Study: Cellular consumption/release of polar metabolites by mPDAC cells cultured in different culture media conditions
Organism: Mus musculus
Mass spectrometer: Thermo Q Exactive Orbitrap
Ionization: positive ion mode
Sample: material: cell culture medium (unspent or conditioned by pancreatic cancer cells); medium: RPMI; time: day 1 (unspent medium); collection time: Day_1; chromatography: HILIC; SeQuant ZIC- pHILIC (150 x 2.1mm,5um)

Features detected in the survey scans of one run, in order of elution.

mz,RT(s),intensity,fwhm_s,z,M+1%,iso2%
104.427,481,1.8e5,14,-,-,-
90.092,481,1.7e5,87,-,-,-
237.907,481,1.6e5,9,-,-,-
688.076,481,1.5e5,17,-,-,-
109.253,481,1.5e5,14,-,-,-
201.665,481,1.4e5,17,-,-,-
98.855,481,1.4e5,18,-,-,-
79.115,481,1.4e5,19,-,-,-
225.908,481,1.4e5,13,-,-,-
235.148,481,1.4e5,8,-,-,-
227.562,481,1.4e5,20,-,-,-
96.144,481,1.3e5,18,-,-,-
81.562,481,1.3e5,17,-,-,-
89.217,481,1.3e5,19,-,-,-
86.420,481,1.2e5,14,-,-,-
74.539,481,1.2e5,9,-,-,-
167.099,481,1.2e5,10,-,-,-
87.603,481,1.1e5,8,-,-,-
241.168,482,6.6e5,9,-,-,-
159.577,482,5.7e5,13,-,-,-
247.141,482,4.6e5,12,-,-,-
523.467,482,2.6e5,22,-,-,-
753.782,482,2.6e5,12,-,-,-
159.517,482,2.5e5,15,-,-,-
350.414,482,2.2e5,20,-,-,-
463.751,482,2.0e5,12,-,-,-
232.647,482,2.0e5,16,-,-,-
464.050,482,1.9e5,7,-,-,-
216.327,482,1.9e5,15,-,-,-
168.776,482,1.9e5,20,-,-,-
138.076,482,1.9e5,14,-,-,-
411.561,482,1.9e5,10,-,-,-
264.962,482,1.9e5,14,-,-,-
586.862,482,1.8e5,14,-,-,-
222.113,482,1.8e5,17,-,-,-
287.219,482,1.8e5,19,-,-,-
119.328,482,1.8e5,21,-,-,-
173.118,482,1.8e5,13,-,-,-
133.073,482,1.8e5,13,-,-,-
206.114,482,1.7e5,13,-,-,-
97.533,482,1.7e5,17,-,-,-
340.895,482,1.7e5,9,-,-,-
117.451,482,1.6e5,18,-,-,-
167.014,482,1.6e5,12,-,-,-
165.625,482,1.5e5,11,-,-,-
179.950,482,1.4e5,19,-,-,-
85.223,482,1.4e5,12,-,-,-
107.608,482,1.4e5,21,-,-,-
82.647,482,1.4e5,9,-,-,-
85.204,482,1.4e5,9,-,-,-
85.220,482,1.3e5,20,-,-,-
98.840,482,1.3e5,14,-,-,-
566.672,482,1.3e5,11,-,-,-
138.025,482,1.3e5,11,-,-,-
85.234,482,1.2e5,14,-,-,-
193.570,482,1.1e5,12,-,-,-
98.826,482,1.1e5,14,-,-,-
354.203,483,4.4e5,15,-,-,-
306.031,483,3.7e5,12,-,-,-
159.581,483,3.2e5,8,-,-,-
865.307,483,2.8e5,20,-,-,-
333.170,483,2.7e5,15,-,-,-
464.339,483,2.3e5,11,-,-,-
250.888,483,2.1e5,20,-,-,-
211.764,483,2.0e5,14,-,-,-
188.445,483,1.9e5,17,-,-,-
85.223,483,1.9e5,5,-,-,-
469.807,483,1.9e5,18,-,-,-
197.556,483,1.7e5,25,-,-,-
586.853,483,1.6e5,33,-,-,-
271.437,483,1.6e5,6,-,-,-
98.843,483,1.5e5,11,-,-,-
320.606,483,1.5e5,13,-,-,-
130.864,483,1.5e5,18,-,-,-
85.245,483,1.4e5,12,-,-,-
99.431,483,1.3e5,26,-,-,-
75.486,483,1.1e5,20,-,-,-
163.108,483,1.1e5,39,-,-,-
332.176,484,5.8e5,13,-,-,-
424.117,484,3.0e5,7,-,-,-
121.052,484,2.2e5,12,-,-,-
98.831,484,2.0e5,13,-,-,-
100.112,484,1.9e5,27,-,-,-
162.561,484,1.7e5,19,-,-,-
94.785,484,1.5e5,15,-,-,-
341.046,484,1.5e5,13,-,-,-
158.611,484,1.5e5,22,-,-,-
437.018,484,1.5e5,14,-,-,-
86.097,484,1.4e5,19,-,-,-
173.115,484,1.4e5,12,-,-,-
121.068,485,3.2e5,9,-,-,-
121.107,485,3.2e5,14,-,-,-
424.006,485,2.4e5,11,-,-,-
865.324,485,2.2e5,26,-,-,-
150.113,485,1.5e5,73,-,-,-
98.848,485,1.4e5,14,-,-,-
332.185,485,1.4e5,11,-,-,-
98.002,485,1.3e5,19,-,-,-
237.908,485,1.1e5,12,-,-,-
443.245,487,6.4e5,9,-,-,-
287.153,487,5.7e5,8,-,-,-
116.086,487,5.4e5,5,-,-,-
143.082,487,2.4e5,31,-,-,-
128.709,487,1.8e5,20,-,-,-
301.951,487,1.7e5,25,-,-,-
238.180,487,1.5e5,6,-,-,-
526.102,487,1.3e5,12,-,-,-
361.030,487,1.3e5,16,-,-,-
74.852,487,1.3e5,11,-,-,-
84.064,487,1.1e5,18,-,-,-
305.154,488,2.4e5,12,-,-,-
167.121,488,1.4e5,9,-,-,-
256.783,488,1.3e5,16,-,-,-
306.182,488,1.3e5,30,-,-,-
74.229,488,1.0e5,9,-,-,-
322.169,489,5.6e5,12,-,-,-
140.082,489,4.5e5,13,-,-,-
667.303,489,4.1e5,8,-,-,-
437.232,489,3.6e5,7,-,-,-
505.263,489,3.5e5,9,-,-,-
182.072,489,3.3e5,14,-,-,-
116.039,489,2.6e5,6,-,-,-
400.245,489,2.0e5,38,-,-,-
201.088,489,1.7e5,74,-,-,-
294.444,489,1.6e5,11,-,-,-
271.143,489,1.5e5,14,-,-,-
168.069,489,1.3e5,16,-,-,-
188.513,489,1.0e5,8,-,-,-
104.427,489,1.0e5,12,-,-,-
93.019,489,8.8e4,11,-,-,-
444.165,490,6.4e5,16,-,-,-
261.122,490,5.6e5,53,-,-,-
556.235,490,5.3e5,11,-,-,-
367.129,490,5.2e5,14,-,-,-
86.060,490,3.9e5,11,-,-,-
443.168,490,3.9e5,13,-,-,-
503.242,490,3.6e5,11,-,-,-
343.147,490,3.6e5,9,-,-,-
675.288,490,3.3e5,7,-,-,-
426.228,490,3.2e5,18,-,-,-
250.052,490,3.2e5,14,-,-,-
189.124,490,3.0e5,12,-,-,-
666.306,490,2.6e5,6,-,-,-
193.095,490,2.6e5,15,-,-,-
366.187,490,2.4e5,14,-,-,-
342.195,490,2.3e5,11,-,-,-
508.223,490,2.0e5,7,-,-,-
216.067,490,1.8e5,13,-,-,-
213.094,490,1.8e5,41,-,-,-
357.071,490,1.7e5,18,-,-,-
262.067,490,1.5e5,18,-,-,-
526.192,490,1.4e5,7,-,-,-
422.127,490,1.2e5,6,-,-,-
280.093,490,1.1e5,12,-,-,-
225.124,490,1.1e5,12,-,-,-
166.058,491,6.0e5,15,-,-,-
291.169,491,5.6e5,21,-,-,-
448.124,491,3.6e5,14,-,-,-
214.100,491,2.8e5,25,-,-,-
423.124,491,2.7e5,12,-,-,-
527.098,491,2.5e5,15,-,-,-
164.101,491,2.2e5,19,-,-,-
104.061,491,2.0e5,9,-,-,-
608.213,491,2.0e5,7,-,-,-
360.124,491,1.9e5,9,-,-,-
236.074,491,1.8e5,16,-,-,-
613.194,491,1.7e5,6,-,-,-
163.098,491,1.7e5,9,-,-,-
186.096,491,1.7e5,7,-,-,-
123.103,491,1.5e5,13,-,-,-
260.059,491,1.3e5,14,-,-,-
286.045,491,7.1e4,13,-,-,-
283.053,492,4.7e5,19,-,-,-
258.053,492,3.2e5,19,-,-,-
393.170,492,3.2e5,13,-,-,-
205.128,492,2.4e5,16,-,-,-
170.093,492,2.4e5,11,-,-,-
183.079,492,2.3e5,13,-,-,-
674.290,492,1.6e5,7,-,-,-
144.103,492,1.5e5,13,-,-,-
130.087,492,1.4e5,16,-,-,-
159.113,492,1.3e5,12,-,-,-
213.124,492,1.3e5,14,-,-,-
603.161,492,1.2e5,11,-,-,-
204.124,492,6.6e4,24,-,-,-
337.160,494,3.7e5,13,-,-,-
206.082,494,2.1e5,15,-,-,-
382.090,494,9.7e4,8,-,-,-
121.065,494,9.1e4,11,-,-,-
420.214,494,8.8e4,12,-,-,-
107.049,494,7.8e4,12,-,-,-
278.097,495,4.3e5,15,-,-,-
119.050,495,3.8e5,13,-,-,-
180.083,495,2.5e5,9,-,-,-
212.105,495,2.4e5,17,-,-,-
346.140,495,2.1e5,15,-,-,-
160.097,495,1.8e5,59,-,-,-
137.060,495,1.6e5,7,-,-,-
222.113,495,8.9e4,62,-,-,-
187.108,495,7.9e4,15,-,-,-
266.101,495,6.2e4,28,-,-,-
213.160,495,6.0e4,51,-,-,-
305.177,496,4.6e5,14,-,-,-
235.081,496,3.0e5,16,-,-,-
280.129,496,1.1e5,14,-,-,-
330.179,496,9.7e4,12,-,-,-
196.081,496,8.0e4,9,-,-,-
159.584,496,7.1e4,6,-,-,-
206.104,496,6.6e4,14,-,-,-
362.026,497,4.8e5,24,-,-,-
212.106,497,2.6e5,12,-,-,-
275.104,497,2.2e5,18,-,-,-
164.071,497,1.5e5,13,-,-,-
391.163,497,1.5e5,14,-,-,-
118.065,497,1.4e5,13,-,-,-
240.171,497,7.7e4,14,-,-,-
210.113,497,7.6e4,41,-,-,-
130.984,497,7.2e4,8,-,-,-
130.060,497,6.8e4,10,-,-,-
267.119,498,3.4e5,14,-,-,-
226.046,498,3.1e5,20,-,-,-
159.579,498,1.4e5,12,-,-,-
302.148,498,1.1e5,42,-,-,-
160.076,498,1.0e5,9,-,-,-
200.165,498,1.0e5,59,-,-,-
228.124,498,1.0e5,6,-,-,-
252.156,498,9.6e4,8,-,-,-
294.156,498,8.6e4,30,-,-,-
300.244,498,7.9e4,13,-,-,-
170.118,498,6.8e4,34,-,-,-
315.159,499,2.9e5,18,-,-,-
250.140,499,2.5e5,11,-,-,-
104.067,499,1.3e5,8,-,-,-
384.008,499,1.2e5,19,-,-,-
172.097,499,1.1e5,54,-,-,-
234.134,499,8.1e4,20,-,-,-
155.118,499,5.3e4,33,-,-,-
249.137,501,1.4e5,11,-,-,-
226.181,501,1.1e5,62,-,-,-
112.087,501,9.5e4,50,-,-,-
173.129,501,7.0e4,33,-,-,-
297.218,501,6.3e4,10,-,-,-
216.124,501,6.3e4,19,-,-,-
85.231,501,6.2e4,10,-,-,-
159.520,501,6.1e4,11,-,-,-
138.092,501,6.0e4,8,-,-,-
526.433,501,5.0e4,46,-,-,-
256.176,501,5.0e4,31,-,-,-
234.186,501,4.9e4,16,-,-,-
141.066,501,4.8e4,10,-,-,-
212.081,502,9.6e4,16,-,-,-
212.128,502,8.7e4,40,-,-,-
117.068,502,8.7e4,5,-,-,-
298.177,502,7.8e4,14,-,-,-
119.082,502,7.3e4,12,-,-,-
133.062,502,4.9e4,10,-,-,-
283.166,502,4.7e4,35,-,-,-
86.060,503,3.7e5,39,-,-,-
145.098,503,2.0e5,47,-,-,-
74.060,503,5.6e4,40,-,-,-
174.097,503,5.2e4,14,-,-,-
186.149,503,5.0e4,7,-,-,-
92.071,503,4.9e4,37,-,-,-
226.141,504,1.3e5,14,-,-,-
638.319,504,7.1e4,7,-,-,-
292.152,504,5.3e4,11,-,-,-
172.153,504,5.2e4,45,-,-,-
447.279,504,4.8e4,10,-,-,-
190.050,505,6.0e4,43,-,-,-
282.119,507,1.1e5,13,-,-,-
181.100,507,6.8e4,11,-,-,-
264.167,507,5.4e4,17,-,-,-
384.158,508,2.7e5,13,-,-,-
230.125,508,1.0e5,18,-,-,-
350.327,508,5.4e4,10,-,-,-
422.870,508,4.5e4,22,-,-,-
169.137,509,6.0e5,11,-,-,-
342.203,509,1.0e5,37,-,-,-
172.110,509,5.6e4,46,-,-,-
228.233,509,4.9e4,16,-,-,-
196.119,510,7.3e4,10,-,-,-
272.182,510,4.8e4,13,-,-,-
234.918,510,4.6e4,24,-,-,-
444.895,510,4.5e4,14,-,-,-
865.313,510,4.4e4,17,-,-,-
233.114,511,1.2e5,11,-,-,-
251.076,511,6.7e4,14,-,-,-
229.094,511,6.4e4,13,-,-,-
226.083,511,6.3e4,31,-,-,-
184.109,511,6.2e4,60,-,-,-
237.137,511,6.0e4,29,-,-,-
344.229,511,5.1e4,12,-,-,-
104.067,513,1.2e5,22,-,-,-
299.157,514,5.2e4,13,-,-,-
295.173,515,2.2e5,16,-,-,-
203.053,515,2.2e5,19,-,-,-
398.173,515,1.1e5,13,-,-,-
150.059,515,9.1e4,24,-,-,-
294.119,515,7.6e4,17,-,-,-
146.118,515,6.9e4,16,-,-,-
212.067,515,5.6e4,21,-,-,-
168.097,515,5.3e4,24,-,-,-
138.092,515,5.3e4,42,-,-,-
401.172,515,4.9e4,7,-,-,-
259.141,515,4.9e4,8,-,-,-
277.096,515,4.9e4,30,-,-,-
223.157,516,3.1e5,38,-,-,-
240.176,516,1.4e5,15,-,-,-
330.170,516,1.3e5,16,-,-,-
182.132,517,1.3e5,13,-,-,-
318.130,517,1.2e5,14,-,-,-
192.087,517,5.7e4,23,-,-,-
89.071,517,5.5e4,49,-,-,-
147.081,517,5.4e4,35,-,-,-
180.116,519,3.5e5,14,-,-,-
175.108,519,2.3e5,15,-,-,-
139.018,519,1.8e5,56,-,-,-
173.093,519,1.2e5,19,-,-,-
104.075,519,1.1e5,24,-,-,-
147.023,519,7.2e4,13,-,-,-
144.928,519,5.1e4,31,-,-,-
76.030,519,4.7e4,5,-,-,-
254.163,520,6.5e5,16,-,-,-
372.292,520,2.0e5,17,-,-,-
285.225,520,9.5e4,15,-,-,-
292.086,520,8.1e4,11,-,-,-
227.133,520,5.3e4,8,-,-,-
244.080,520,5.1e4,12,-,-,-
451.217,520,5.0e4,16,-,-,-
91.113,520,4.8e4,19,-,-,-
253.160,520,4.6e4,11,-,-,-
170.067,521,6.1e5,12,-,-,-
149.027,521,3.1e5,12,-,-,-
188.036,521,2.5e5,12,-,-,-
261.139,521,1.2e5,24,-,-,-
176.092,521,1.2e5,48,-,-,-
163.054,521,9.7e4,38,-,-,-
172.070,521,9.6e4,12,-,-,-
348.179,521,8.7e4,11,-,-,-
103.087,521,8.5e4,47,-,-,-
186.650,521,8.1e4,13,-,-,-
310.096,521,7.5e4,16,-,-,-
638.308,521,6.4e4,23,-,-,-
255.147,521,5.8e4,19,-,-,-
163.076,521,5.3e4,31,-,-,-
157.170,522,7.5e4,27,-,-,-
156.040,522,6.5e4,10,-,-,-
149.111,522,6.2e4,10,-,-,-
228.099,522,6.0e4,27,-,-,-
237.129,522,4.9e4,21,-,-,-
168.066,522,4.8e4,30,-,-,-
354.338,522,4.5e4,27,-,-,-
243.135,522,4.5e4,10,-,-,-
252.139,524,1.9e5,17,-,-,-
171.077,524,1.2e5,13,-,-,-
164.067,524,1.0e5,48,-,-,-
256.082,524,7.7e4,15,-,-,-
168.946,524,7.4e4,28,-,-,-
107.081,524,6.4e4,8,-,-,-
215.034,524,5.6e4,12,-,-,-
243.128,524,4.9e4,16,-,-,-
76.031,525,7.5e4,7,-,-,-
220.134,525,7.2e4,61,-,-,-
122.027,525,6.3e4,13,-,-,-
238.071,525,6.3e4,15,-,-,-
174.149,525,5.9e4,60,-,-,-
156.077,526,4.1e5,33,-,-,-
128.954,526,4.0e5,34,-,-,-
243.109,526,1.3e5,15,-,-,-
162.097,526,9.0e4,29,-,-,-
173.104,526,6.3e4,47,-,-,-
79.990,526,5.7e4,11,-,-,-
400.888,527,1.6e5,39,1,30,24
322.911,527,1.1e5,35,-,-,-
229.130,527,7.3e4,10,-,-,-
213.143,527,5.2e4,28,-,-,-
184.064,527,5.2e4,15,-,-,-
297.218,527,5.0e4,10,-,-,-
212.150,527,4.8e4,54,-,-,-
217.111,528,1.6e5,10,-,-,-
234.118,528,1.3e5,12,-,-,-
189.088,528,9.0e4,17,-,-,-
90.055,528,7.6e4,46,-,-,-
319.172,528,6.4e4,11,-,-,-
399.892,528,4.9e4,29,-,-,-
146.082,530,3.2e5,12,-,-,-
180.087,530,1.9e5,18,-,-,-
174.097,530,9.3e4,15,-,-,-
82.048,530,4.7e4,45,-,-,-
168.077,531,5.4e5,13,1,9,-
289.153,531,4.0e5,13,-,-,-
211.130,531,1.1e5,15,-,-,-
104.074,531,1.0e5,15,-,-,-
280.155,531,7.4e4,19,-,-,-
299.204,531,6.9e4,24,-,-,-
416.216,531,6.5e4,31,-,-,-
154.117,531,6.4e4,10,-,-,-
198.190,531,5.6e4,13,-,-,-
136.043,532,4.1e5,50,1,8,-
300.260,532,1.4e5,13,-,-,-
